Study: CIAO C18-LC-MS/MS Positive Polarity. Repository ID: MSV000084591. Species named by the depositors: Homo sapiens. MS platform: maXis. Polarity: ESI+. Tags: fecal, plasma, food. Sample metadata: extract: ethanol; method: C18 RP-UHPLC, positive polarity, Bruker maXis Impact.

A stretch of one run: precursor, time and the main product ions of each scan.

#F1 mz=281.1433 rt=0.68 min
91.0530;0.240 93.0683;0.043 109.1008;0.049 111.0417;0.048 116.0687;0.120 119.0491;0.250 123.0416;0.046 123.0770;0.076 136.0742;1.000 137.0761;0.079 148.0787;0.051 169.1331;0.053 201.0449;0.070 203.1042;0.062 215.1314;0.043 264.1272;0.055 279.1214;0.073

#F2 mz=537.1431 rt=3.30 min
187.0064;0.133 205.0167;0.864 206.0201;0.071 223.0264;1.000 223.0943;0.021 224.0301;0.105 225.0310;0.026 235.1283;0.025 241.0371;0.805 242.0404;0.061 243.0419;0.030 251.1221;0.022 253.1359;0.025 259.0473;0.117 265.1010;0.046 267.1163;0.033 279.1176;0.041 280.1262;0.023 293.1374;0.059 295.1132;0.050 295.1516;0.023 307.1056;0.032 321.0671;0.038 337.1253;0.020 353.0657;0.024 357.0847;0.024 371.0799;0.432 372.0863;0.066 389.0877;0.209 390.0950;0.051

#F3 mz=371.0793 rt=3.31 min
118.9766;0.051 120.0781;0.052 123.0778;0.079 159.0883;0.065 169.0171;0.060 169.0884;0.055 174.0918;0.057 187.0046;0.465 188.0100;0.088 196.1423;0.070 205.0163;1.000 208.0555;0.074 209.0360;0.057 209.0773;0.151 214.1537;0.072 223.0270;0.949 224.0295;0.108 241.0363;0.414 242.0415;0.110 259.0501;0.150 309.1760;0.049 315.1620;0.072 321.0708;0.128 369.1849;0.051

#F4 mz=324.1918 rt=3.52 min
84.0806;0.048 112.9912;0.046 121.0749;0.066 121.1009;0.043 123.0832;0.047 126.0899;0.079 135.0888;0.085 136.0740;0.067 138.0908;0.042 139.0052;0.065 139.0759;0.043 144.0755;0.049 161.0958;0.060 163.0853;0.679 164.0708;0.071 164.0860;0.072 175.0241;0.042 181.0968;1.000 182.0996;0.086 187.0319;0.042 203.0520;0.039 225.1063;0.042 237.1073;0.040 265.1015;0.066 277.1491;0.043

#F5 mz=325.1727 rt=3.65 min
122.0584;0.024 124.0738;0.034 126.0905;0.046 136.0748;0.370 137.0808;0.026 164.0697;1.000 165.0719;0.080 182.0800;0.144 323.1458;0.021 323.1927;0.027

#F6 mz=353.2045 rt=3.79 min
83.0832;0.050 98.0956;0.033 109.1010;0.021 122.0584;0.035 123.0783;0.026 126.0901;0.202 127.0978;0.035 131.0000;0.021 136.0748;0.474 137.0560;0.111 137.0790;0.061 145.0987;0.022 164.0695;1.000 165.0546;0.233 179.1030;0.023 182.0765;0.060 191.0608;0.022 197.0736;0.021 209.0752;0.028 210.1118;0.429 211.0946;0.047 211.1158;0.051 223.0935;0.039 239.0607;0.026 265.1391;0.029 267.1200;0.021 275.1777;0.023 279.1205;0.022 289.1415;0.023 293.1358;0.055 295.1154;0.023 351.1388;0.021 351.1780;0.036

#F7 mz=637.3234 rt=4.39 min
123.0408;0.024 327.1375;0.020 329.1538;0.036 333.0628;0.044 343.1651;0.309 344.1720;1.000 345.1755;0.219 346.1775;0.030 381.1801;0.022 469.2564;0.182 470.2606;0.054 512.2388;0.101 513.2385;0.029 637.3235;0.341

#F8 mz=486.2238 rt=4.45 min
123.0400;0.153 137.0601;0.079 138.0637;0.100 138.0911;0.363 140.0687;0.105 150.0934;0.105 164.0707;0.077 168.0651;0.271 168.1000;0.112 181.0833;0.095 182.0804;0.256 183.0593;0.076 197.0786;0.131 209.0773;0.260 237.1094;0.080 251.0871;0.117 255.1171;0.243 267.1137;0.124 271.1076;0.146 273.1207;0.107 281.1310;0.098 283.1112;0.144 289.1173;0.151 304.1204;0.121 321.1398;0.079 325.1196;0.091 329.1512;0.080 343.1632;0.262 345.1454;1.000 346.1435;0.185 349.1407;0.466 350.1419;0.112 359.1337;0.140 361.1771;0.090 377.1335;0.113 484.3055;0.091

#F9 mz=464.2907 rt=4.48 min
96.0799;0.008 133.0741;0.015 145.1002;0.021 185.1069;0.013 191.1104;0.026 192.1099;0.005 217.1311;0.005 255.1237;0.006 257.1658;0.083 258.1699;0.013 269.1364;0.009 272.1644;0.190 273.1697;0.047 274.1883;0.012 275.1967;0.007 286.1924;0.030 462.2741;0.068 464.2905;1.000

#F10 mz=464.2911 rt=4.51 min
96.0799;0.008 97.0623;0.008 110.0694;0.017 121.0982;0.010 123.0422;0.009 123.1198;0.007 133.0753;0.016 136.0530;0.007 139.0708;0.008 145.1010;0.016 156.0733;0.007 181.0812;0.008 183.0945;0.007 185.1084;0.010 191.1058;0.022 197.0781;0.009 207.0261;0.007 237.1474;0.009 255.1220;0.018 257.1654;0.074 258.1672;0.013 261.1041;0.008 272.1623;0.197 273.1672;0.033 274.1855;0.017 279.1190;0.007 282.1375;0.007 284.1696;0.010 286.1885;0.035 287.1906;0.009 301.1512;0.007 334.0872;0.007 344.1686;0.010 461.2280;0.008 462.2782;0.057 464.2909;1.000

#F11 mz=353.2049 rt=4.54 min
81.0694;0.032 83.0857;0.022 118.0662;0.022 122.0593;0.024 123.0809;0.062 131.0832;0.020 136.0747;0.376 137.0770;0.041 137.0991;0.041 139.0056;0.035 139.0753;0.025 140.0738;0.022 148.0734;0.029 159.0924;0.031 163.0705;0.029 164.0698;1.000 165.0720;0.093 166.0839;0.057 176.0697;0.022 179.0663;0.030 179.1055;0.024 181.0832;0.048 182.0797;0.161 183.0858;0.024 193.0832;0.024 194.0844;0.021 209.0759;0.041 223.0936;0.022 235.1300;0.026 237.1087;0.025 245.0745;0.027 249.1125;0.029 265.1410;0.026 274.1942;0.031 293.1661;0.022 351.1808;0.043

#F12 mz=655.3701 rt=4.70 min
148.0718;0.029 190.0835;0.069 194.0796;0.055 202.0831;0.164 203.0892;0.034 209.0800;0.026 281.1594;0.050 315.1674;0.148 316.1684;0.041 325.1521;0.032 327.1664;0.085 328.1702;0.029 359.1593;0.031 367.1648;0.116 439.2248;0.070 448.2549;0.053 456.2466;0.031 466.2338;0.241 467.2335;0.139 468.2268;0.043 484.2437;1.000 485.2474;0.346 486.2496;0.052 492.2462;0.407 493.2502;0.109 498.2606;0.252 499.2607;0.088 512.2766;0.233 513.2792;0.082 573.3412;0.046 591.3180;0.160 592.3230;0.059 595.3439;0.038 617.3315;0.863 618.3358;0.309 619.3328;0.058

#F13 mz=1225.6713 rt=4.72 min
470.2642;0.020 595.3497;1.000 596.3524;0.356 597.3518;0.101 617.3305;0.030 633.2960;0.041

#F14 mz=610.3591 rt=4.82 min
108.0805;0.022 123.0419;0.026 126.0898;0.020 150.0897;0.040 168.1010;0.222 169.1038;0.031 179.1062;0.016 180.0992;0.016 181.0846;0.019 197.0798;0.015 209.0762;0.019 211.0930;0.016 233.1630;0.014 255.1183;0.018 257.1295;0.013 275.1707;0.024 287.1359;0.025 293.1378;0.015 293.1841;0.047 295.1541;0.015 301.1549;0.082 302.1588;0.022 303.1696;0.146 304.1731;0.036 307.1487;0.015 315.1396;0.018 317.1491;0.125 329.1581;0.020 343.1672;0.021 344.1698;0.015 467.2634;0.014 468.2458;0.028 485.2806;0.057 593.3323;0.034 608.3404;0.025 610.3600;1.000

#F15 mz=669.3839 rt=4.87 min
150.0891;0.037 179.1048;0.027 181.0858;0.035 182.0808;0.047 194.0791;0.035 197.0777;0.037 209.0765;0.056 223.0936;0.040 253.1042;0.033 255.1166;0.062 275.1758;0.081 295.1182;0.031 311.1460;0.028 325.1638;0.027 341.1533;0.035 344.1695;0.026 353.1882;0.027 359.1663;0.032 385.1881;0.027 387.1933;0.032 397.1815;0.053 466.2326;0.236 467.2360;0.100 468.2495;0.054 483.2349;0.028 498.2592;1.000 499.2614;0.369 500.2631;0.061 512.2753;0.885 513.2776;0.256 514.2787;0.058 591.3159;0.229 592.3162;0.064 595.3412;0.028 624.3759;0.041 667.3491;0.031

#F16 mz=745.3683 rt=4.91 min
123.0412;0.085 123.0787;0.082 137.0570;0.151 180.0998;0.100 183.0633;0.102 193.0825;0.107 209.0802;0.231 215.1049;0.075 251.1287;0.111 253.1037;0.076 255.1200;0.134 271.1147;0.083 283.1164;0.084 301.1536;0.235 323.1476;0.080 343.1659;0.762 344.1705;0.246 353.1529;0.100 369.1528;0.102 369.1917;0.121 385.1793;0.111 397.1905;0.083 413.1741;0.104 441.2074;0.127 445.2327;0.084 459.2235;0.126 468.2489;1.000 469.2526;0.381 470.2617;0.142 495.1984;0.108 593.3375;0.965 594.3369;0.357 595.3551;0.085 620.2838;0.166 743.3377;0.081 745.3674;0.174

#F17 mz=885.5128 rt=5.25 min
123.0419;0.015 123.0798;0.012 137.0559;0.015 181.0807;0.012 195.0981;0.015 197.0777;0.021 209.0778;0.010 211.0904;0.010 251.1266;0.010 255.1223;0.018 269.1380;0.016 281.1362;0.010 311.1454;0.010 329.1518;0.010 343.1660;0.046 344.1693;0.017 403.1975;0.014 468.2504;0.027 469.2456;0.016 471.2187;0.009 473.2342;0.017 475.2133;0.012 477.2304;0.011 485.2338;0.015 497.2301;0.012 593.3411;0.020 596.3505;0.011 635.3415;0.013 636.3434;0.012 759.4258;0.017 760.4286;0.109 761.4342;0.069 762.4341;0.012 883.4342;0.010 883.4968;0.076 885.5120;1.000

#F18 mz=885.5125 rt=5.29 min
123.0786;0.019 137.0562;0.019 139.0717;0.015 153.0886;0.014 181.0843;0.020 195.0956;0.023 209.0743;0.016 211.0941;0.018 237.1093;0.014 255.1234;0.015 271.1147;0.016 283.1126;0.021 297.1299;0.015 341.1561;0.014 343.1639;0.054 357.1547;0.016 377.2780;0.019 379.2899;0.017 395.2886;0.017 423.2289;0.015 459.2208;0.016 468.2460;0.032 469.2420;0.016 469.2787;0.015 487.2117;0.014 593.3408;0.025 595.3396;0.016 635.3508;0.019 760.3614;0.016 760.4305;0.105 761.4327;0.044 762.4357;0.023 882.4565;0.015 883.4302;0.018 883.4987;0.103 885.5120;1.000

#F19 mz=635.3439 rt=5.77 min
97.0629;0.118 111.0796;0.052 123.0417;0.140 137.0568;0.057 138.0640;0.067 139.0049;0.057 139.0729;0.064 169.0863;0.073 181.0847;0.064 191.0680;0.060 197.0783;0.098 211.0914;0.068 299.1415;0.303 300.1415;0.057 301.1531;0.188 302.1589;0.093 329.1555;0.053 333.1767;0.052 346.1920;0.063 348.2068;0.146 349.2073;0.094 351.2151;0.067 392.1992;0.114 405.2055;0.055 406.2107;0.142 407.2204;0.062 421.2359;0.245 447.2044;0.067 464.2177;0.972 465.2237;1.000 466.2292;0.298 572.2880;0.061 589.3029;0.603 590.3057;0.235 591.3113;0.070 633.3427;0.068

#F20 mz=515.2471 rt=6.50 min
86.0946;0.083 99.0426;0.077 104.1063;0.241 113.0586;0.056 121.0604;0.084 121.1025;0.049 123.0401;0.264 123.0785;0.194 124.0407;0.090 124.9991;0.057 135.1152;0.049 137.0550;0.112 139.0718;0.074 145.1020;0.065 147.1126;0.057 153.0527;0.049 177.0862;0.094 181.0836;0.107 183.0620;0.061 184.0723;1.000 185.0784;0.051 193.0809;0.081 195.0979;0.082 197.0765;0.126 209.0751;0.088 211.0937;0.049 223.0925;0.131 237.1107;0.118 239.0904;0.052 255.1194;0.090 267.1199;0.132 269.1385;0.068 313.1602;0.052 335.2600;0.067 500.3017;0.055 515.2448;0.053

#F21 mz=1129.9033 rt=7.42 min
149.1315;0.025 151.1469;0.023 163.1469;0.026 169.1218;0.026 177.1634;0.028 195.1375;0.033 205.1582;0.021 205.1953;0.021 209.1511;0.037 237.1815;0.020 245.2257;0.023 263.1992;0.029 323.2732;0.049 341.2821;0.157 342.2848;0.035 359.2940;1.000 360.2966;0.286 361.2995;0.045 699.5645;0.024

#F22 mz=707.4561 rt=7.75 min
97.0637;0.032 99.0416;0.035 113.0575;0.022 123.0408;0.062 123.0774;0.034 137.0567;0.044 139.0728;0.023 151.0720;0.021 157.0845;0.025 177.0864;0.020 179.0683;0.023 181.0835;0.044 197.0777;0.058 207.0977;0.030 209.0766;0.045 210.0792;0.022 211.1000;0.036 221.1121;0.035 249.1091;0.022 253.1411;0.031 255.1204;0.080 295.1473;0.024 307.1526;0.021 313.1660;0.030 321.1608;0.031 325.1607;0.029 327.1396;0.021 329.1567;0.050 345.1533;0.022 353.1891;0.022 357.1499;0.031 385.1847;0.037 401.1780;0.031 403.1944;0.040 705.3654;0.027 707.4559;1.000

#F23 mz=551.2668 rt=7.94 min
97.0639;0.104 99.0434;0.154 115.0742;0.119 121.0610;0.098 123.0418;0.266 123.0799;0.162 137.0569;0.243 164.0817;0.105 165.0886;0.172 169.0849;0.146 177.0876;0.121 179.1063;0.119 181.0835;0.198 193.0812;0.149 197.0775;0.247 209.0760;0.158 211.0939;0.114 235.1291;0.104 237.1110;0.150 251.1257;0.115 255.1215;0.130 265.1395;0.134 267.1195;0.156 269.1344;0.126 279.1162;0.132 283.1214;0.101 293.1321;0.228 295.1145;0.170 295.1494;0.217 309.1328;0.129 323.1474;0.105 495.2734;0.187 523.2686;0.317 524.2732;0.111 549.3808;0.148 551.2637;1.000

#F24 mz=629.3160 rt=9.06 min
97.0633;0.217 123.0406;1.000 123.0782;0.302 123.1173;0.175 137.0559;0.785 137.0937;0.175 139.0735;0.224 179.0704;0.202 179.1043;0.269 181.0821;0.493 193.0831;0.213 195.0992;0.392 197.0779;0.528 209.0768;0.646 211.0934;0.238 223.0925;0.245 237.1086;0.475 251.1254;0.226 253.1045;0.294 253.1406;0.197 255.1200;0.578 267.1191;0.177 293.1722;0.177 295.1523;0.247 309.1660;0.202 311.1462;0.290 313.1611;0.346 323.1495;0.362 325.1591;0.257 327.1447;0.201 329.1567;0.916 341.1564;0.394 369.1917;0.266 385.1800;0.215 627.3238;0.177 629.3147;0.202

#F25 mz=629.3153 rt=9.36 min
97.0630;0.289 123.0403;0.823 123.0792;0.365 137.0565;0.772 137.0954;0.258 177.0891;0.222 179.1042;0.249 181.0814;0.685 183.0624;0.425 193.0836;0.296 195.0980;0.631 197.0772;0.557 209.0762;0.410 211.0942;0.342 237.1086;0.546 239.0875;0.265 239.1265;0.221 251.1272;0.270 253.1029;0.290 255.1206;0.581 267.1198;0.358 297.1302;0.221 309.1310;0.234 309.1689;0.239 311.1467;0.387 313.1605;0.400 323.1457;0.268 325.1612;0.384 329.1559;1.000 330.1614;0.227 341.1583;0.409 345.1517;0.213 369.1495;0.219 369.1859;0.246 385.1840;0.290 629.3221;0.252

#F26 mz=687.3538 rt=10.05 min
97.0641;0.198 123.0401;0.918 123.0809;0.270 137.0558;0.219 177.0878;0.203 179.0673;0.241 181.0818;0.400 183.0620;0.341 195.0979;0.313 197.0765;0.502 209.0776;0.433 211.0914;0.227 223.0940;0.246 237.1085;0.253 251.1219;0.222 253.1033;0.187 255.1178;0.666 267.1207;0.180 281.1352;0.177 311.1469;0.287 313.1594;0.175 325.1632;0.212 327.1417;0.191 329.1563;1.000 341.1560;0.354 369.1537;0.200 369.1888;0.244 371.1667;0.194 379.1697;0.205 381.1849;0.200 385.1820;0.410 387.2021;0.286 399.1988;0.182 685.3625;0.212 685.5450;0.181 687.3548;0.188

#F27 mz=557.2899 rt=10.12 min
97.0630;0.375 111.0785;0.175 113.0599;0.231 115.0735;0.187 123.0401;1.000 123.0790;0.629 137.0565;0.326 137.0933;0.211 139.0739;0.293 163.0728;0.283 165.0510;0.201 169.0866;0.198 177.0866;0.314 179.0655;0.258 179.1062;0.229 181.0828;0.708 183.0616;0.328 193.0832;0.212 195.0978;0.520 197.0786;0.394 209.0770;0.335 223.0941;0.215 235.1333;0.248 237.1095;0.357 251.0878;0.258 251.1254;0.387 253.1047;0.250 255.1192;0.458 295.1126;0.254 295.1522;0.402 311.1466;0.306 313.1613;0.302 325.1594;0.176 329.1562;0.237 555.2740;0.370 557.2932;0.248

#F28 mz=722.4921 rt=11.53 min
97.0637;0.022 123.0415;0.030 123.0798;0.060 137.0574;0.029 169.0838;0.021 181.1201;0.022 183.0633;0.027 195.0998;0.024 197.0781;0.027 209.0772;0.022 237.1085;0.031 255.1220;0.033 329.1549;0.034 367.1670;0.024 383.1455;0.033 387.1983;0.024 403.1939;0.023 415.1932;0.024 439.2025;0.171 440.2070;0.043 495.2662;0.922 496.2711;0.280 497.2751;0.059 551.3281;1.000 552.3307;0.360 553.3331;0.053 607.3912;0.833 608.3949;0.356 609.3968;0.080 610.3994;0.021 663.4537;0.592 664.4566;0.300 665.4610;0.063 685.4368;0.192 686.4393;0.049

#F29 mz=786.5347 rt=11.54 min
95.0844;0.022 97.0637;0.020 122.0933;0.023 123.0410;0.033 123.0791;0.054 124.0857;1.000 125.0890;0.090 137.0562;0.022 137.0956;0.029 181.0825;0.039 193.0830;0.021 195.0983;0.026 197.0773;0.028 223.0931;0.023 237.1114;0.026 253.1057;0.022 255.1187;0.034 295.1541;0.023 329.1554;0.034 369.1873;0.022 385.1835;0.023 387.2001;0.036 439.1969;0.053 443.2317;0.022 495.2668;0.270 496.2693;0.113 551.3283;0.410 552.3326;0.156 553.3328;0.026 607.3920;0.433 608.3952;0.196 609.3947;0.068 663.4542;0.361 664.4589;0.174 665.4598;0.047

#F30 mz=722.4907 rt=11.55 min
123.0413;0.021 123.0784;0.026 383.1421;0.024 439.2036;0.156 440.2065;0.036 495.2656;0.775 496.2689;0.285 497.2715;0.054 551.3290;1.000 552.3291;0.332 553.3340;0.064 607.3904;0.792 608.3958;0.337 609.3966;0.062 663.4535;0.534 664.4565;0.266 665.4602;0.072 685.4355;0.143 686.4332;0.025

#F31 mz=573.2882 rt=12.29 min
121.0603;0.157 123.0408;0.732 124.0878;0.231 137.0573;0.432 179.0683;0.156 179.1036;0.141 181.0828;0.750 183.0617;0.271 193.0816;0.158 195.0993;0.226 197.0764;0.460 209.0778;0.445 211.0921;0.157 223.0919;0.271 235.1288;0.337 237.1065;0.312 239.1251;0.153 251.1236;0.211 253.1058;0.160 253.1415;0.180 255.1196;0.423 267.1183;0.284 269.1359;0.152 271.1126;0.240 283.1151;0.248 295.1521;0.206 311.1440;0.231 313.1617;0.223 323.1475;0.170 325.1624;0.189 327.1424;0.146 329.1569;1.000 383.2091;0.148 571.2716;0.229 571.4720;0.146 573.2894;0.256

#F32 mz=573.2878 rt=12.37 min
121.0594;0.172 123.0399;0.746 137.0558;0.296 139.0707;0.152 165.0489;0.168 181.0820;0.464 183.0611;0.218 193.0831;0.213 195.0981;0.239 197.0777;0.378 209.0793;0.343 211.0931;0.245 221.1137;0.162 223.0923;0.211 235.1283;0.154 237.1095;0.395 239.1259;0.182 251.0924;0.196 251.1247;0.196 253.1046;0.196 253.1368;0.159 255.1194;0.510 267.1231;0.222 269.1335;0.264 295.1542;0.178 297.1299;0.225 311.1462;0.360 313.1622;0.409 323.1483;0.162 325.1617;0.158 329.1561;1.000 330.1615;0.168 441.2092;0.146 571.2927;0.183 571.5065;0.146 573.2886;0.300

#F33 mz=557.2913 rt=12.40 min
123.0408;1.000 124.0865;0.231 137.0556;0.402 138.0621;0.190 165.0544;0.166 177.0861;0.194 179.0688;0.295 181.0821;0.948 183.0623;0.174 191.0677;0.185 193.0819;0.330 195.0979;0.486 197.0774;0.430 209.0774;0.296 221.1156;0.170 223.0911;0.203 235.1310;0.359 237.1085;0.472 251.1256;0.266 253.1040;0.254 253.1388;0.198 255.1185;0.567 269.1381;0.240 281.1324;0.223 283.1135;0.194 295.1117;0.212 295.1503;0.476 297.1302;0.191 307.1509;0.244 311.1447;0.240 313.1617;0.340 325.1591;0.198 329.1555;0.338 555.2695;0.291 555.3115;0.178 557.2919;0.371

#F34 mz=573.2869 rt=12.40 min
123.0401;0.831 137.0559;0.373 164.0811;0.185 179.0666;0.200 181.0831;0.609 183.0621;0.301 193.0807;0.255 195.0977;0.554 197.0775;0.404 207.0985;0.162 209.0780;0.457 211.0927;0.224 221.1141;0.177 223.0935;0.218 237.1100;0.380 239.0874;0.280 251.1245;0.298 253.1008;0.245 253.1374;0.187 255.1179;0.851 265.1044;0.180 267.1210;0.257 281.1382;0.198 283.1140;0.173 295.1502;0.168 309.1295;0.176 311.1452;0.373 313.1610;0.304 327.1414;0.205 329.1569;1.000 330.1618;0.193 341.1559;0.189 383.2003;0.166 571.3054;0.259 571.4889;0.214 573.2871;0.289

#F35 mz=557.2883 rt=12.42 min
123.0405;0.930 123.0789;0.196 137.0557;0.259 138.0640;0.157 165.0496;0.215 177.0869;0.229 179.0670;0.223 179.1024;0.234 181.0831;1.000 183.0621;0.201 193.0810;0.381 195.0988;0.474 197.0768;0.498 209.0785;0.482 221.1141;0.213 223.0947;0.436 225.0720;0.181 235.1293;0.374 237.1100;0.377 239.0868;0.222 251.0874;0.179 251.1241;0.211 253.1038;0.292 253.1410;0.309 255.1191;0.726 267.1173;0.220 269.1343;0.185 295.1562;0.279 297.1288;0.175 309.1304;0.197 311.1439;0.449 313.1623;0.401 329.1549;0.340 341.1602;0.163 555.2982;0.250 557.2887;0.377

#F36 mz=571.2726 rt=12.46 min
123.0403;1.000 137.0552;0.483 177.0875;0.319 179.0671;0.285 179.1055;0.285 181.0824;0.695 183.0618;0.339 193.0833;0.193 195.0967;0.591 197.0784;0.380 209.0773;0.712 211.0931;0.354 221.1125;0.353 223.0931;0.342 237.1087;0.443 251.0854;0.201 253.1042;0.324 253.1389;0.435 255.1203;0.667 265.1024;0.193 267.1169;0.326 269.1334;0.203 281.1348;0.294 283.1143;0.252 293.1381;0.208 295.1516;0.234 309.1307;0.261 309.1653;0.212 311.1450;0.305 313.1615;0.463 323.1494;0.223 325.1642;0.346 327.1401;0.195 329.1549;0.832 330.1606;0.203 569.2872;0.252

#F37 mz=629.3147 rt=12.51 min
123.0405;0.505 137.0560;0.302 177.0883;0.127 179.0662;0.132 179.1017;0.099 181.0828;0.323 183.0611;0.254 193.0830;0.148 195.0980;0.223 197.0770;0.247 209.0778;0.391 211.0918;0.127 223.0928;0.155 235.1280;0.159 237.1095;0.256 239.1267;0.107 251.1222;0.144 253.1030;0.134 253.1400;0.112 255.1192;0.487 267.1214;0.120 283.1165;0.119 295.1517;0.158 309.1315;0.121 311.1451;0.191 313.1610;0.252 323.1454;0.237 325.1627;0.260 327.1430;0.174 329.1563;1.000 341.1573;0.269 353.1556;0.105 369.1892;0.105 627.3384;0.181 627.4963;0.105 629.3149;0.122

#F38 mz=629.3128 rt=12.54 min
123.0415;0.511 137.0552;0.423 165.0518;0.122 177.0876;0.119 179.0669;0.144 181.0839;0.330 183.0621;0.233 193.0826;0.179 195.0979;0.174 197.0777;0.341 207.0961;0.128 209.0775;0.285 211.0933;0.158 223.0921;0.179 237.1086;0.236 253.1028;0.134 255.1191;0.391 267.1202;0.204 271.1126;0.130 295.1506;0.176 307.1532;0.113 309.1682;0.122 311.1458;0.250 313.1607;0.241 323.1461;0.246 325.1613;0.278 327.1358;0.149 329.1567;1.000 330.1607;0.196 341.1538;0.258 357.1534;0.133 369.1913;0.184 385.1832;0.109 387.1964;0.178 627.3032;0.126 629.3181;0.157

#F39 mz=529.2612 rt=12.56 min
123.0399;1.000 124.0856;0.146 137.0563;0.453 138.0639;0.171 179.0664;0.164 179.1028;0.217 181.0833;0.594 183.0635;0.241 191.0689;0.134 193.0824;0.197 195.0989;0.315 197.0773;0.669 209.0774;0.787 211.0927;0.308 221.1144;0.166 223.0930;0.295 235.1283;0.158 237.1074;0.168 239.0854;0.291 251.0912;0.125 251.1279;0.148 253.1072;0.211 255.1190;0.518 265.1025;0.147 267.1192;0.459 269.1339;0.276 271.1140;0.190 281.1324;0.141 283.1147;0.314 323.1442;0.154 325.1616;0.316 329.1559;0.306 339.1772;0.202 527.2499;0.159 527.2808;0.190 529.2561;0.392

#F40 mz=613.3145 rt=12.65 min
121.0619;0.192 123.0406;0.700 137.0572;0.485 179.0678;0.207 179.1039;0.218 181.0825;0.599 183.0618;0.283 193.0828;0.194 195.0979;0.435 197.0764;0.536 209.0773;0.461 221.1136;0.207 223.0931;0.315 235.1299;0.263 237.1084;0.399 253.1044;0.210 255.1193;0.486 283.1129;0.225 293.1359;0.210 295.1152;0.212 295.1511;0.332 307.1491;0.286 309.1299;0.364 309.1643;0.233 311.1494;0.229 313.1607;0.593 323.1458;0.236 325.1610;0.375 329.1570;1.000 339.1434;0.249 341.1558;0.337 353.1565;0.232 353.1920;0.273 369.1845;0.217 611.3103;0.304 613.3107;0.272
